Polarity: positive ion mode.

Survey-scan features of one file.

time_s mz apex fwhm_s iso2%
56 143.035 3.0e1 4 -
57 515.972 1.0e2 4 -
57 491.979 5.7e1 4 -
57 115.041 3.8e1 8 -
57 515.964 9.1e1 4 -
57 495.015 6.9e1 5 -
57 491.971 4.8e1 4 -
57 264.021 4.3e1 5 -
57 499.953 4.1e1 3 -
57 531.071 3.7e1 2 -
58 130.087 9.0e1 3 -
59 230.993 7.7e1 12 -
60 118.087 1.0e2 6 -
60 277.033 8.5e1 3 -
61 495.019 6.9e1 7 -
61 230.996 6.4e1 7 -
62 397.045 4.1e1 5 -
63 275.993 3.7e1 9 -
63 157.016 3.6e1 9 -
66 131.036 3.1e1 15 -
67 193.928 3.3e1 16 -
70 277.030 3.6e1 6 -
70 158.963 5.0e1 8 -
72 346.049 4.4e1 9 -
72 233.060 4.2e1 4 -
72 158.001 3.1e1 8 -
72 158.004 3.1e1 5 -
72 141.020 2.9e1 4 -
73 177.040 3.2e1 4 -
74 340.080 4.8e1 9 -
74 256.084 4.5e1 4 -
74 124.040 3.8e1 4 -
77 182.033 8.2e1 3 -
77 382.039 4.8e1 3 -
79 277.036 8.8e1 3 -
79 146.093 4.3e1 3 -
79 115.039 3.6e1 3 -
79 295.060 3.4e1 2 -
79 272.116 3.4e1 2 -
79 162.079 3.1e1 5 -
81 113.965 6.8e1 23 -
81 130.968 4.5e1 12 -
82 128.952 5.0e1 27 -
82 196.047 3.5e1 6 -
82 338.098 3.3e1 4 -
85 277.033 7.1e1 8 -
85 133.032 7.6e1 4 -
86 155.977 5.8e1 5 -
86 346.047 4.5e1 12 -
87 362.013 4.7e1 7 -
87 172.976 3.7e1 4 -
87 459.992 3.1e1 7 -
87 130.049 3.3e1 6 -
88 290.078 4.6e1 6 -
88 668.093 5.6e1 4 -
88 524.054 5.0e1 5 -
88 290.085 4.7e1 6 -
88 542.071 4.6e1 3 -
88 245.059 3.4e1 5 -
89 340.081 1.1e2 6 -
89 180.055 4.8e1 7 -
89 361.001 3.9e1 3 -
89 542.063 3.4e1 4 -
89 798.061 8.9e1 4 35
89 1101.188 4.8e1 3 -
89 428.042 4.6e1 5 -
89 801.067 3.0e1 4 -
90 783.098 9.6e1 4 -
90 667.191 5.0e1 3 -
90 1235.120 3.8e1 3 -
90 1237.112 3.1e1 3 -
91 899.072 8.0e1 3 -
91 683.001 9.8e1 4 -
91 684.007 7.5e1 5 -
91 797.142 6.7e1 2 -
91 875.117 5.7e1 3 -
91 325.081 5.5e1 3 -
91 132.050 5.3e1 3 -
91 686.007 5.1e1 2 -
91 139.003 4.9e1 3 -
91 913.058 4.5e1 2 -
91 966.989 4.4e1 3 -
91 382.059 4.3e1 4 -
92 682.991 1.2e2 4 -
92 476.011 1.0e2 5 -
92 412.021 6.6e1 3 -
92 492.979 4.9e1 5 -
92 276.003 4.9e1 4 -
92 393.999 3.8e1 5 -
92 946.053 3.7e1 3 -
92 146.064 8.0e1 5 -
92 462.017 5.5e1 3 -
92 413.015 3.0e1 4 -
95 158.963 7.9e1 24 -
95 130.970 5.1e1 9 -
95 307.080 3.3e1 9 -
95 158.003 3.8e1 15 -
98 211.966 1.1e2 6 -
98 298.013 4.9e1 6 -
98 285.941 4.8e1 5 -
99 130.050 1.2e2 9 -
99 228.009 5.3e1 5 -
99 326.969 1.1e2 6 -
99 256.968 6.0e1 7 -
100 307.078 2.9e1 4 -
100 229.970 3.5e1 7 -
105 145.935 3.6e1 3 -
107 277.064 4.3e1 6 -
107 270.093 4.1e1 4 -
107 186.962 3.6e1 4 -
108 130.049 6.6e1 5 -
108 308.093 5.4e1 10 -
110 322.108 4.4e1 3 -
112 312.131 7.6e1 3 -
112 482.110 5.8e1 4 -
113 355.076 9.6e1 4 -
113 136.077 6.1e1 4 -
113 298.564 3.9e1 5 -
113 130.053 6.1e1 4 -
113 615.173 4.5e1 4 -
113 101.024 3.8e1 4 -
113 320.090 3.7e1 4 -
114 538.125 5.4e1 5 -
114 113.025 3.1e1 4 -
114 147.045 2.9e1 4 -
114 166.071 6.4e1 4 -
115 332.139 6.0e1 4 -
115 210.060 3.4e1 5 -
115 170.050 3.0e1 4 -
116 128.952 5.7e1 20 -
116 241.156 4.2e1 8 -
117 414.160 4.0e1 3 -
118 176.041 3.5e1 4 -
118 476.026 2.9e1 4 -
119 160.080 6.6e1 4 -
119 505.995 6.5e1 3 -
120 138.092 5.1e1 4 -
121 130.010 3.1e1 6 -
121 613.184 3.2e1 4 -
122 116.071 3.0e1 3 -
122 147.048 1.1e2 3 -
123 137.065 3.3e1 3 -
124 241.157 2.9e1 4 -
126 307.083 4.6e1 7 -
129 195.066 5.2e1 2 -
130 128.953 6.7e1 12 -
130 102.016 4.0e1 5 -
131 342.141 8.9e1 3 -
131 124.041 8.4e1 3 -
132 186.958 5.9e1 30 -
142 224.077 4.5e1 2 -
142 130.009 4.4e1 31 -
142 386.131 3.5e1 4 -
144 180.066 8.3e1 3 -
145 209.046 1.0e2 3 -
147 125.025 5.8e1 4 -
148 138.057 7.8e1 3 -
148 186.958 6.1e1 27 -
151 508.149 3.2e1 4 -
151 327.046 6.1e1 3 -
151 342.002 4.6e1 3 -
152 127.039 8.1e1 4 -
154 121.085 7.4e1 3 -
154 178.052 3.5e1 3 -
154 485.216 5.9e1 3 -
154 131.051 4.3e1 2 -
154 149.060 3.5e1 2 -
156 163.985 3.6e1 4 -
156 394.204 3.3e1 3 -
158 342.118 3.4e1 6 -
159 371.008 8.4e1 3 -
159 358.090 7.3e1 6 -
159 341.045 3.6e1 4 -
159 155.035 6.0e1 2 -
160 162.057 7.6e1 3 -
160 194.087 6.4e1 4 -
161 132.086 3.0e1 3 -
164 282.979 5.8e1 3 -
166 186.961 6.1e1 5 -
166 182.975 2.9e1 4 -
170 534.027 8.3e1 4 -
170 170.100 3.0e1 3 -
172 355.116 4.8e1 3 -
175 186.959 6.8e1 28 -
175 154.986 3.1e1 4 -
176 128.953 8.0e1 54 -
176 111.018 3.3e1 5 -
178 158.004 9.8e1 70 -
179 284.993 4.6e1 3 -
181 102.014 3.7e1 56 -
181 239.151 3.7e1 5 -
181 310.160 3.2e1 4 -
182 130.065 5.3e1 4 -
183 111.980 3.1e1 4 -
184 196.047 6.8e1 5 -
184 460.009 5.4e1 3 -
184 913.062 2.9e1 3 -
185 114.038 9.5e1 3 -
185 313.930 5.6e1 4 -
185 448.013 5.2e1 3 -
185 654.028 5.1e1 2 -
185 479.973 4.6e1 4 -
185 358.099 4.7e1 4 -
185 422.069 3.1e1 4 -
188 102.014 3.3e1 3 -
188 392.147 3.0e1 4 -
189 334.035 8.6e1 2 -
189 379.065 3.6e1 2 -
189 163.095 3.2e1 3 -
189 342.181 3.0e1 3 -
189 117.090 3.2e1 4 -
190 141.960 8.4e1 15 -
191 102.014 3.7e1 12 -
192 413.139 5.2e1 2 -
193 191.037 8.9e1 4 -
194 206.101 3.0e1 2 -
197 186.956 6.4e1 4 -
198 154.991 3.3e1 4 -
200 467.077 1.1e2 4 -
200 550.035 4.8e1 3 -
200 438.119 3.2e1 4 -
201 907.281 1.2e2 2 -
201 184.116 1.1e2 3 -
201 942.180 1.1e2 3 -
201 871.101 9.2e1 4 -
201 185.122 5.4e1 4 -
201 496.115 4.9e1 2 -
201 897.130 4.6e1 2 -
201 407.063 3.6e1 2 -
201 944.195 3.6e1 3 -
201 968.078 3.5e1 4 -
201 209.059 1.0e2 4 -
201 449.069 9.8e1 5 -
201 336.115 6.7e1 3 -
201 131.071 6.0e1 2 -
201 623.179 5.0e1 2 -
201 259.123 4.8e1 4 -
201 996.109 4.6e1 3 -
201 351.098 4.6e1 4 -
201 352.092 4.3e1 3 -
201 873.097 3.4e1 3 -
201 991.294 3.1e1 3 -
201 894.222 3.0e1 2 -
202 950.043 7.9e1 4 -
202 449.062 6.9e1 4 -
202 189.050 4.7e1 4 -
202 487.016 3.9e1 3 -
202 393.067 8.6e1 5 -
202 367.092 5.0e1 4 -
203 193.051 5.3e1 4 -
205 225.079 5.8e1 4 -
206 440.041 4.4e1 2 -
206 354.008 3.7e1 4 -
208 102.016 4.0e1 15 -
208 369.117 5.3e1 5 -
209 903.281 4.4e1 3 -
210 250.095 4.8e1 3 -
213 128.952 7.6e1 56 -
213 757.222 5.5e1 2 -
213 102.013 4.4e1 13 -
215 111.020 4.7e1 19 -
215 279.134 4.4e1 4 -
216 111.983 3.2e1 19 -
216 366.177 3.1e1 2 -
221 141.960 9.3e1 91 -
221 154.990 4.7e1 14 -
221 369.116 8.3e1 3 -
221 186.957 7.5e1 23 -
224 440.150 1.0e2 3 -
224 356.118 4.0e1 2 -
224 649.090 3.6e1 2 -
225 422.135 6.9e1 4 -
225 194.069 5.7e1 2 -
225 207.068 4.1e1 5 -
226 102.015 4.4e1 6 -
228 154.985 4.0e1 4 -
229 602.103 4.9e1 3 -
230 1059.252 7.1e1 3 -
230 800.200 6.7e1 4 -
230 233.085 6.3e1 4 -
230 801.206 5.8e1 2 -
230 599.160 3.8e1 3 -
230 482.060 3.4e1 4 -
230 388.256 3.3e1 4 -
230 145.052 2.9e1 3 -
230 826.174 1.2e2 3 -
230 175.041 9.5e1 4 -
230 373.117 6.1e1 5 -
230 773.251 5.4e1 4 -
230 432.188 4.0e1 4 -
231 174.971 5.7e1 4 -
232 595.166 7.3e1 3 -
232 415.117 3.7e1 2 -
232 449.107 3.7e1 3 -
232 431.112 3.6e1 4 -
233 533.001 9.1e1 2 -
233 381.107 3.5e1 2 -
233 403.122 4.3e1 4 -
234 355.182 3.8e1 2 -
237 186.956 6.8e1 6 -
237 355.119 5.0e1 3 -
237 154.984 4.1e1 4 -
238 741.233 9.1e1 3 -
238 664.108 4.5e1 4 -
238 208.069 1.1e2 5 -
238 795.235 1.0e2 2 -
238 409.110 1.0e2 4 -
238 224.071 9.5e1 4 -
238 386.119 8.3e1 2 -
238 175.041 3.3e1 4 -
238 174.971 3.2e1 5 -
239 411.089 1.2e2 3 -
239 208.074 8.3e1 5 -
239 433.109 6.9e1 4 -
239 338.014 4.5e1 3 -
239 341.139 3.0e1 4 -
240 538.195 7.6e1 3 -
240 440.111 7.9e1 3 -
240 387.198 7.2e1 3 -
240 163.113 4.1e1 2 -
241 189.127 4.6e1 3 -
242 355.122 5.5e1 3 -
242 191.037 3.9e1 3 -
246 102.014 4.7e1 31 -
246 130.009 5.8e1 47 -
246 111.985 3.1e1 6 -
250 207.066 4.2e1 4 -
251 421.007 7.6e1 3 -
252 194.056 6.6e1 3 -
252 180.044 5.6e1 3 -
252 379.984 5.1e1 3 -
252 209.046 4.5e1 4 -
252 161.024 3.9e1 3 -
252 192.042 3.9e1 5 -
252 462.038 3.3e1 3 -
252 229.973 3.5e1 3 -
252 342.059 3.2e1 3 -
253 162.096 3.1e1 3 -
256 162.055 3.7e1 3 -
256 340.163 1.0e2 4 -
257 127.039 5.0e1 3 -
257 417.077 4.7e1 2 -
257 376.046 4.6e1 3 -
257 231.049 5.7e1 3 -
258 449.111 1.2e2 3 -
259 130.010 5.7e1 4 -
259 111.984 3.3e1 7 -
260 235.556 1.2e2 2 -
260 237.191 8.2e1 3 -
261 130.008 5.1e1 19 -
261 741.222 4.1e1 4 -
262 575.179 7.6e1 3 -
262 102.014 4.5e1 13 -
262 481.143 4.1e1 3 -
263 207.140 7.5e1 3 -
263 409.185 3.8e1 3 -
263 182.975 3.6e1 4 -
263 189.127 3.4e1 3 -
263 109.065 3.3e1 3 -
265 111.021 5.6e1 5 -
265 512.205 4.9e1 8 -
267 421.016 9.2e1 3 -
267 205.043 6.8e1 3 -
267 206.050 6.2e1 4 -
267 479.076 4.3e1 3 -
267 422.017 4.3e1 4 -
268 177.051 5.1e1 2 -
268 453.032 3.5e1 4 -
268 239.062 3.3e1 4 -
268 877.206 3.3e1 3 -
269 412.219 5.0e1 4 -
270 154.994 3.5e1 9 -
272 154.986 4.7e1 3 -
272 411.164 3.6e1 4 -
273 441.118 7.9e1 4 -
273 165.129 6.5e1 3 -
273 826.314 6.4e1 3 -
273 225.150 1.2e2 4 -
273 189.129 5.2e1 3 -
276 528.064 9.1e1 3 -
276 674.117 6.9e1 6 -
277 632.085 8.3e1 4 -
277 569.092 4.6e1 4 -
279 503.190 5.6e1 4 -
280 111.984 3.5e1 17 -
281 130.010 6.3e1 22 -
281 540.249 3.3e1 3 -
283 783.303 3.4e1 4 -
283 512.206 2.9e1 4 -
284 374.144 5.8e1 4 -
286 186.959 8.0e1 61 -
287 128.953 7.7e1 31 -
287 436.181 5.2e1 3 -
288 441.138 9.6e1 4 -
288 457.117 4.1e1 2 -
288 325.106 3.1e1 4 -
289 154.992 3.1e1 5 -
290 111.986 3.3e1 11 -
290 102.015 4.1e1 7 -
290 111.983 3.2e1 5 -
